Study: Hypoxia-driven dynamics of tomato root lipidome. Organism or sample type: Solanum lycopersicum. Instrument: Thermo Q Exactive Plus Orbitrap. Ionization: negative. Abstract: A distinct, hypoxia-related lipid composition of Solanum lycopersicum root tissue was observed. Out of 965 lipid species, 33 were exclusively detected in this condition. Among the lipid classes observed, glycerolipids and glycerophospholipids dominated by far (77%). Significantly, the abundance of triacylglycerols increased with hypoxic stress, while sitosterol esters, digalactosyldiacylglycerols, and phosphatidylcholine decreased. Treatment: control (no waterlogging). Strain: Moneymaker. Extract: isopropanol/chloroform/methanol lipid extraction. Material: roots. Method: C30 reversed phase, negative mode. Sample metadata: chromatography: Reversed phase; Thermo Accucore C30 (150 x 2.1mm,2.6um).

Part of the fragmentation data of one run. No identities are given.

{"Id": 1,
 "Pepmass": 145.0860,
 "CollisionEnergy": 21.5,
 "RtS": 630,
 "peaks": {"83.0488": 3, "99.9243": 6, "100.9322": 62, "101.0592": 4, "101.9324": 8, "115.9193": 100, "116.9194": 10, "116.9272": 4, "145.0858": 4}}

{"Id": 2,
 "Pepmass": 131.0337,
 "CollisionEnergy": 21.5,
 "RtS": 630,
 "peaks": {"64.9998": 5, "77.9752": 5, "80.9028": 6, "84.0939": 5, "85.0645": 23, "87.0437": 35, "99.9243": 30, "102.0750": 5, "113.9249": 100, "131.0335": 25}}

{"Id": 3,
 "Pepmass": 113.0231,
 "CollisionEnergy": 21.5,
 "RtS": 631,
 "peaks": {"68.9942": 100}}

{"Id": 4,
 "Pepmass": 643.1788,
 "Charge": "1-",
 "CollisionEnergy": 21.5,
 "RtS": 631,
 "peaks": {"100.9320": 19, "115.9193": 47, "158.9746": 100, "270.1726": 4, "556.7255": 4, "592.5195": 4}}

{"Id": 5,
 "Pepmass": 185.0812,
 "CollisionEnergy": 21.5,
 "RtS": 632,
 "peaks": {"77.8813": 6, "123.0800": 14, "125.0959": 18, "127.8883": 11, "138.8896": 13, "140.8987": 51, "141.0536": 6, "141.0910": 100, "156.8937": 88, "185.0814": 80}}

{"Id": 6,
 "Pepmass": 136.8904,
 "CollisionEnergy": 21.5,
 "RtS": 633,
 "peaks": {"51.0378": 2, "93.0330": 22, "93.0442": 3, "133.1539": 2, "136.8905": 100}}

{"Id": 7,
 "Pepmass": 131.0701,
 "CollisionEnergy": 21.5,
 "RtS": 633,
 "peaks": {"50.9381": 4, "53.9020": 4, "85.0644": 14, "87.0437": 46, "98.9377": 7, "99.9244": 35, "113.9249": 100, "114.1146": 5, "131.0701": 34}}

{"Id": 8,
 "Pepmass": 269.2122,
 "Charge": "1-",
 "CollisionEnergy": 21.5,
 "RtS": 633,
 "peaks": {"109.8586": 5, "140.1615": 5, "219.1799": 12, "238.1492": 5, "269.2127": 100}}

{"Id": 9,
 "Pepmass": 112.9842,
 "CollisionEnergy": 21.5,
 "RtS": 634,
 "peaks": {"68.9942": 100, "112.9842": 10}}

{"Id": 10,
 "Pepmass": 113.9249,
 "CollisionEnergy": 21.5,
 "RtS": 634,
 "peaks": {"59.0486": 1, "68.9942": 51, "69.9976": 48, "97.9300": 11, "113.9249": 100}}

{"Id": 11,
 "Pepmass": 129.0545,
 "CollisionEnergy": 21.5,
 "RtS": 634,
 "peaks": {"84.9373": 26, "85.0280": 99, "99.9243": 100, "101.0229": 47, "129.0546": 32}}

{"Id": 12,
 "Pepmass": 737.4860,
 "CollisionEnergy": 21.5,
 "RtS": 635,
 "peaks": {"277.2174": 71, "278.2207": 100, "279.2235": 60, "280.2261": 20, "314.1917": 3, "383.1665": 3, "475.2703": 4, "476.2713": 7, "678.3059": 3, "737.4878": 51}}

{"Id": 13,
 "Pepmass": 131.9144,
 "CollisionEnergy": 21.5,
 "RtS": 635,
 "peaks": {"99.9244": 7, "100.9323": 7, "115.9194": 100}}

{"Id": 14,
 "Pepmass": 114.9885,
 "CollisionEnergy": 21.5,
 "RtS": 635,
 "peaks": {"68.9942": 21, "71.0487": 3, "97.9300": 11, "99.9244": 100, "114.9887": 2}}

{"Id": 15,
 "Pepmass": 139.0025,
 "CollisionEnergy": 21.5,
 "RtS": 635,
 "peaks": {"71.0704": 47, "71.0753": 51, "71.0786": 28, "96.9585": 26, "111.0074": 100, "139.0029": 92}}

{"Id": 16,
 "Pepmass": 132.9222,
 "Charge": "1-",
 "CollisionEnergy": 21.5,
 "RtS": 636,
 "peaks": {"100.9322": 8, "115.9194": 100, "116.9196": 4, "132.9222": 17}}

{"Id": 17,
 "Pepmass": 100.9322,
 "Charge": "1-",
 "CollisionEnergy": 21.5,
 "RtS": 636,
 "peaks": {"99.9243": 31, "100.8982": 1, "100.9246": 29, "100.9321": 100}}

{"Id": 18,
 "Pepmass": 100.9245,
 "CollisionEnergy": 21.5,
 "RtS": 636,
 "peaks": {"83.9292": 2, "100.9246": 100}}

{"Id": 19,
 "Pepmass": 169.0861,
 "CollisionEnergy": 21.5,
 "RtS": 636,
 "peaks": {"66.0069": 3, "69.9458": 30, "71.0488": 9, "97.0645": 6, "123.0800": 5, "125.0598": 6, "125.0958": 100, "140.8753": 3, "143.9274": 3, "169.0863": 41}}

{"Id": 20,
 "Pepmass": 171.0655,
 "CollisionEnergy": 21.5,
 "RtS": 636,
 "peaks": {"70.0499": 49, "109.0644": 11, "111.0800": 6, "127.0751": 100, "127.1115": 16, "155.0321": 5, "171.0656": 40}}

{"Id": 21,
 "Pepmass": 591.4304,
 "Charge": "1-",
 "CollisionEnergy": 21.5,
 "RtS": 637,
 "peaks": {"257.2121": 100, "333.2109": 9, "591.4297": 34}}

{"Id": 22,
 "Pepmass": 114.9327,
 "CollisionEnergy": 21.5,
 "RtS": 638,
 "peaks": {"68.9943": 23, "97.9300": 11, "99.9243": 79, "114.9327": 100}}

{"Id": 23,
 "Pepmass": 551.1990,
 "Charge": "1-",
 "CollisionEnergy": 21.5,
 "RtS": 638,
 "peaks": {"62.9960": 3, "68.9942": 9, "112.9843": 100, "141.9197": 3, "385.7156": 3}}

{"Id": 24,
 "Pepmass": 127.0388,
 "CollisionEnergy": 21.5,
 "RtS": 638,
 "peaks": {"66.0494": 25, "71.0735": 99, "71.0778": 59, "71.0810": 39, "83.0485": 100, "86.0420": 27, "102.9712": 25, "127.0388": 52}}

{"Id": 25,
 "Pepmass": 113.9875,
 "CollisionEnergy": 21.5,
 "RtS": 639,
 "peaks": {"59.0486": 3, "68.9942": 100, "69.9976": 80, "97.9299": 24, "113.9877": 17}}

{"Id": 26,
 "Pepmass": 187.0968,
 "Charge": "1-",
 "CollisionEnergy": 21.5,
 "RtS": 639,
 "peaks": {"70.0713": 5, "70.0755": 5, "115.9195": 2, "125.0959": 50, "142.8974": 7, "143.0711": 2, "143.8979": 10, "158.8920": 10, "159.8928": 14, "187.0969": 100}}

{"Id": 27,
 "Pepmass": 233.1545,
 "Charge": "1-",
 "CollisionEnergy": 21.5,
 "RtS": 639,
 "peaks": {"63.0414": 1, "83.0484": 1, "159.0653": 1, "188.9418": 1, "233.1542": 100}}

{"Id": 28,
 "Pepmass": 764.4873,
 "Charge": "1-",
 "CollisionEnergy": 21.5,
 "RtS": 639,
 "peaks": {"84.9456": 6, "168.0060": 2, "277.2173": 61, "279.2329": 94, "413.2112": 3, "484.2476": 2, "486.2621": 2, "502.2587": 5, "718.5118": 6, "764.4876": 100}}

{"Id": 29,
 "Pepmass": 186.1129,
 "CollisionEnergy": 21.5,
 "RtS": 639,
 "peaks": {"94.8764": 2, "96.0545": 2, "99.9239": 2, "125.0959": 79, "127.8888": 2, "139.8884": 2, "142.8968": 9, "158.8921": 17, "169.0855": 4, "186.1127": 100}}

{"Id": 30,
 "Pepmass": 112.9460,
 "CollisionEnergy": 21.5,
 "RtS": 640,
 "peaks": {"68.9942": 100}}

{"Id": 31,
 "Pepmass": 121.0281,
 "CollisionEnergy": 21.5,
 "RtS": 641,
 "peaks": {"52.9807": 2, "94.0281": 6, "121.0282": 100}}

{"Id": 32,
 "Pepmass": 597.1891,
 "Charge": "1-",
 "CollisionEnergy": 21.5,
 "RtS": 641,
 "peaks": {"70.9684": 17, "100.9323": 18, "112.9842": 11, "115.9195": 50, "116.0046": 3, "123.8421": 3, "125.0955": 7, "158.9745": 100, "355.8065": 4, "530.9218": 4}}

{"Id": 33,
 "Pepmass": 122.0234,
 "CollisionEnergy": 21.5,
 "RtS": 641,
 "peaks": {"57.6768": 4, "70.5352": 34, "94.0282": 44, "94.4237": 5, "104.5348": 5, "122.0234": 100}}

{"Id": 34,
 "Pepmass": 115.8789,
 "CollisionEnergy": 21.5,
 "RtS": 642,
 "peaks": {"71.0720": 6, "99.9243": 100, "115.8817": 5}}

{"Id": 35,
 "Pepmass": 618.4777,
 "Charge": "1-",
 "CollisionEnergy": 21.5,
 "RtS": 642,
 "peaks": {"60.0183": 1, "120.8530": 1, "267.0999": 1, "378.4092": 1, "400.8556": 1, "478.4528": 1, "618.4771": 100}}

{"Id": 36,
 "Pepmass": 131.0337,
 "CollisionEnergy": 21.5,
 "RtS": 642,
 "peaks": {"60.0152": 4, "85.0644": 22, "87.0438": 43, "98.9377": 5, "99.0580": 4, "99.9243": 30, "113.0234": 7, "113.9248": 100, "131.0334": 22}}

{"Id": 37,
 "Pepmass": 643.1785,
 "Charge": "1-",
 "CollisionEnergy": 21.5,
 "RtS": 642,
 "peaks": {"52.9873": 3, "71.0215": 21, "100.9323": 20, "115.9193": 57, "158.9744": 100, "435.0567": 4}}

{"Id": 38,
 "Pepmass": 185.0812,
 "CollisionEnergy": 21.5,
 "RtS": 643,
 "peaks": {"97.0643": 10, "125.0957": 22, "127.8883": 8, "138.8894": 11, "140.8985": 56, "141.0909": 100, "141.9044": 9, "156.8938": 82, "167.0706": 7, "185.0807": 71}}

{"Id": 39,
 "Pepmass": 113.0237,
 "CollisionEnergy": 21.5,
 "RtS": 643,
 "peaks": {"68.9942": 100}}

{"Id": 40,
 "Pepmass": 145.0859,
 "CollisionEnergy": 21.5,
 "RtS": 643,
 "peaks": {"83.0486": 3, "99.9243": 5, "100.9322": 64, "101.0593": 3, "101.9322": 6, "115.9193": 100, "116.9195": 10, "116.9271": 4, "145.0859": 3}}

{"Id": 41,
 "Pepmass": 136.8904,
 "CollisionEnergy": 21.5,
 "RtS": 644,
 "peaks": {"75.0911": 2, "93.0330": 19, "122.0056": 2, "126.8918": 2, "136.8905": 100}}

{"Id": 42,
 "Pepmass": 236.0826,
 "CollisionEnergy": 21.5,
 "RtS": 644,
 "peaks": {"70.8970": 56, "91.9297": 26, "103.9187": 31, "112.9834": 12, "134.1770": 12, "174.0087": 25, "176.0241": 68, "178.0404": 100, "222.0881": 12, "236.0831": 24}}

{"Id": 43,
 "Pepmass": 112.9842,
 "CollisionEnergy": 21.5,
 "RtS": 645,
 "peaks": {"68.9942": 100, "112.9842": 10}}

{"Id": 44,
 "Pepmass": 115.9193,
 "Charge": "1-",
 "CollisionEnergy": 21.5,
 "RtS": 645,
 "peaks": {"99.9243": 11, "115.9194": 100}}

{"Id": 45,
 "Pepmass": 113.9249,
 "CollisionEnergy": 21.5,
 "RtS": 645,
 "peaks": {"59.0487": 2, "68.9942": 50, "69.9976": 47, "71.0963": 4, "97.9299": 11, "113.9249": 100}}

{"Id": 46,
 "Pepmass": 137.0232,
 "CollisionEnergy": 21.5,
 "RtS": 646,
 "peaks": {"71.9572": 10, "91.1069": 9, "93.0331": 76, "108.0203": 19, "137.0234": 100}}

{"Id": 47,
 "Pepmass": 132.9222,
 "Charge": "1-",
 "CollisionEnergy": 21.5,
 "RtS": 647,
 "peaks": {"71.0682": 2, "100.9322": 9, "115.9194": 100, "116.9195": 4, "132.9222": 19}}

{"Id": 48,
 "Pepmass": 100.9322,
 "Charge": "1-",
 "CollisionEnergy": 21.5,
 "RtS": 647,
 "peaks": {"99.9243": 29, "100.8984": 1, "100.9246": 25, "100.9321": 100, "101.0228": 1}}

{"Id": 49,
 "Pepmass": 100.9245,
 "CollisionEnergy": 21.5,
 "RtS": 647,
 "peaks": {"83.9294": 3, "100.9246": 100}}

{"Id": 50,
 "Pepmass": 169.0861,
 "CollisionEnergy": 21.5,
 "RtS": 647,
 "peaks": {"52.9903": 3, "52.9928": 3, "71.0486": 8, "83.0487": 3, "97.0645": 4, "125.0594": 9, "125.0958": 100, "141.0905": 4, "169.0862": 43}}

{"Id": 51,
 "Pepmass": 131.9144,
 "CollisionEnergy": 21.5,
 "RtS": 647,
 "peaks": {"99.9243": 5, "100.9321": 5, "115.9193": 100}}

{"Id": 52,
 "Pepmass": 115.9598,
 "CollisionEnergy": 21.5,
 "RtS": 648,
 "peaks": {"70.0493": 11, "70.0535": 4, "97.9297": 4, "99.9243": 100, "115.9617": 5}}

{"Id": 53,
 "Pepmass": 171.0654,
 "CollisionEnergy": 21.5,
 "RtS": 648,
 "peaks": {"88.9157": 6, "99.0798": 8, "109.0647": 10, "111.0803": 11, "127.0752": 100, "127.1115": 17, "171.0652": 49}}

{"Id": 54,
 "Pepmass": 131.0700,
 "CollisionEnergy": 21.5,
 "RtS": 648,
 "peaks": {"71.0720": 16, "71.0764": 11, "71.0795": 6, "74.9120": 5, "85.0643": 18, "87.0437": 33, "99.9244": 30, "113.0235": 7, "113.9248": 100, "131.0700": 30}}

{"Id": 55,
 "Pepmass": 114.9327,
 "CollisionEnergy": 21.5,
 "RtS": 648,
 "peaks": {"68.9943": 18, "97.9300": 10, "99.9243": 61, "114.9327": 100}}

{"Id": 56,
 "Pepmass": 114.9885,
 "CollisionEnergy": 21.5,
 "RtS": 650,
 "peaks": {"68.9942": 16, "71.0701": 2, "71.0751": 3, "71.0785": 3, "97.9299": 9, "99.9243": 100, "114.9883": 3}}

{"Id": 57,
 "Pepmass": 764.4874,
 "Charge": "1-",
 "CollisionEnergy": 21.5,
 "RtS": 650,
 "peaks": {"84.9455": 5, "168.0059": 3, "277.2172": 72, "279.2330": 88, "413.2093": 4, "415.2229": 3, "484.2478": 2, "502.2572": 5, "504.2708": 3, "764.4875": 100}}

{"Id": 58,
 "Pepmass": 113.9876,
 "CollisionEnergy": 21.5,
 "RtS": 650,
 "peaks": {"57.0329": 2, "59.0486": 2, "68.9942": 100, "69.9976": 76, "97.9298": 24, "113.9876": 19}}

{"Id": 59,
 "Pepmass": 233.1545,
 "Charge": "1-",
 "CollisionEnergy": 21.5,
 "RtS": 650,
 "peaks": {"83.0485": 1, "159.0651": 2, "176.9414": 1, "188.9407": 1, "233.1540": 100}}

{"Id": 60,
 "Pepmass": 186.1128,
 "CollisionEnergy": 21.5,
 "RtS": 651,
 "peaks": {"75.8752": 2, "125.0958": 69, "126.1001": 2, "127.8882": 3, "139.8883": 3, "141.9039": 3, "142.0941": 5, "142.8972": 10, "158.8919": 16, "186.1126": 100}}
